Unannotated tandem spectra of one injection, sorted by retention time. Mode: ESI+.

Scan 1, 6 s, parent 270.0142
88.0782|60;91.0580|60;221.0401|100;231.9998|68

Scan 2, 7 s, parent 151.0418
67.0548|31;69.0579|47;73.0475|33;75.0444|30;81.0703|47;82.0526|24;91.0582|26;93.0544|46
95.0858|65;100.9360|80;105.0699|44;109.0649|54;109.1017|50;110.0798|23;118.1313|21;123.0801|58
136.9099|26;151.0412|100

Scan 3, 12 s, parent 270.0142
62.2915|17;76.1942|15;88.3106|15;136.4701|16;217.7206|100;267.9980|20

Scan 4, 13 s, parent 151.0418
67.0549|62;69.0578|39;73.0474|44;75.0441|38;76.0810|32;81.0702|70;82.0528|44;91.0580|50
93.0546|66;95.0493|40;95.0859|80;100.9357|94;105.0700|51;109.0648|59;109.1011|63;123.0805|48
151.0417|100

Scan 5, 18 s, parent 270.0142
80.0458|38;119.0798|43;267.9988|100

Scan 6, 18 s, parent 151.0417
67.0550|37;73.0475|40;75.0442|35;79.9543|30;81.0706|35;91.0579|38;93.0709|29;95.0859|96
100.9361|65;105.0705|60;109.0653|41;109.1015|59;123.0806|52;123.1176|29;136.0879|27;151.0416|100

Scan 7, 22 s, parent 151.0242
56.0450|23;67.0548|29;68.8904|21;81.0703|48;93.0702|34;95.0494|38;95.0863|57;105.0704|33
109.0649|53;123.0444|27;133.0636|30;146.0299|24;151.0243|100

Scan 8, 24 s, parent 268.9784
69.4616|2;90.6256|2;93.5864|2;100.1111|2;111.5033|2;130.3445|2;175.3414|2;218.6907|10
266.9990|3;268.9775|100

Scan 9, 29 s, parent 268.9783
52.9153|2;78.9982|2;171.9914|2;221.8823|2;224.1232|3;266.9998|3;268.9779|100

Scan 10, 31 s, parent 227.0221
69.0705|73;86.0970|100;169.0076|51;195.0146|48;203.9390|67;220.9214|87;220.9452|54

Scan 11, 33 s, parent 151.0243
67.0550|28;81.0702|59;95.0495|32;95.0857|59;105.0702|69;107.0858|41;109.0646|39;109.1012|45
123.0803|43;123.1167|23;148.9763|25;151.0245|100

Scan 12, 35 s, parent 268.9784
82.9134|2;90.0880|2;224.1350|3;267.0012|2;268.9781|100

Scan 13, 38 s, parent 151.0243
67.0549|30;81.0701|42;91.0547|19;93.0705|29;95.0497|46;95.0859|71;105.0704|29;107.0488|20
107.0860|20;109.0654|51;109.1016|49;117.9662|32;123.0437|21;123.0805|31;133.1012|27;151.0238|100

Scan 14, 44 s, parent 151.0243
67.0548|27;79.0550|22;81.0706|36;93.0372|23;93.0705|29;95.0495|32;95.0861|53;105.0705|43
107.0863|35;109.0652|30;109.1015|23;128.0194|25;151.0244|100

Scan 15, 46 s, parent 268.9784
198.8243|2;224.1393|3;253.9533|2;254.9637|2;264.1357|2;266.9980|3;268.9778|100

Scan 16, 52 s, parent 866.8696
90.9771|68;119.0082|27;158.9641|54;186.9952|42;226.9514|100;254.9830|84;294.9392|5;303.3147|7
322.9701|6;362.9272|10;390.9566|19;458.9417|4

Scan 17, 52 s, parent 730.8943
90.9771|100;119.0083|37;158.9641|66;186.9952|54;226.9515|88;254.8999|8;254.9826|80;303.3040|7
303.3433|9;322.8883|8;362.9217|5;390.9568|6

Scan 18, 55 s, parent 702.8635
90.9771|75;158.9642|67;226.9515|100;362.9252|6;363.0337|7

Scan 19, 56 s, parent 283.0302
150.0775|41;151.0818|42;266.9986|15;268.9778|100;270.9570|4

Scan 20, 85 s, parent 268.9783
54.0807|3;80.9834|3;136.0617|5;144.1234|2;186.0015|2;224.1507|4;268.9777|100

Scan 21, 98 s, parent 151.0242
51.9961|16;59.0502|17;69.9800|18;81.0703|33;95.0498|26;95.0858|42;105.0705|22;107.0858|26
109.0650|28;117.9223|18;117.9662|20;119.0700|16;151.0241|100

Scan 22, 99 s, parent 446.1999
73.0475|10;91.0578|17;100.1369|4;117.1193|5;182.8002|5;208.0948|8;282.1305|11;343.9972|5
360.0292|9;446.1995|100

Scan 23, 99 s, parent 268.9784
101.0601|3;217.9007|12;238.8437|3;266.9991|4;268.9779|100

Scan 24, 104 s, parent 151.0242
67.0550|25;81.0707|41;95.0501|27;95.0864|45;109.0655|25;109.1014|27;117.9666|20;123.0806|25
128.0193|28;151.0240|100

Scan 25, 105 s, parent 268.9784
57.0341|3;84.9134|3;89.0598|8;101.0600|7;219.0166|3;222.8138|6;237.9861|3;268.9776|100

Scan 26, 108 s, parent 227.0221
61.0187|8;86.0970|100;180.1005|9;216.8902|11;220.9314|20;220.9525|14;227.0183|51

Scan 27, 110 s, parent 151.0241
67.0549|19;81.0703|29;95.0860|30;105.0694|22;107.0857|17;109.0650|24;123.0798|29;133.1019|21
151.0242|100

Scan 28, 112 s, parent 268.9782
67.0553|3;81.0705|3;85.0149|3;89.0598|3;268.9777|100

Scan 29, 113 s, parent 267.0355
73.0472|100;91.0576|96;95.0854|38;215.8945|40;216.8243|33;224.1451|46;229.0009|51

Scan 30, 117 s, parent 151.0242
64.8975|17;81.0704|41;95.0858|43;109.0653|21;109.1017|24;117.9661|21;123.0802|22;128.0191|29
133.1005|20;148.0122|20;151.0244|100

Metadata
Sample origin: Synechocystis sp. PCC 6803 substr. GT-T
Mass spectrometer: Q Exactive HF
Preparation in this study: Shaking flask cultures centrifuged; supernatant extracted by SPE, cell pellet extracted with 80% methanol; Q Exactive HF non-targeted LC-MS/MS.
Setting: shaking flask culture
Extract: solid phase extraction
Material: culture supernatant
Study: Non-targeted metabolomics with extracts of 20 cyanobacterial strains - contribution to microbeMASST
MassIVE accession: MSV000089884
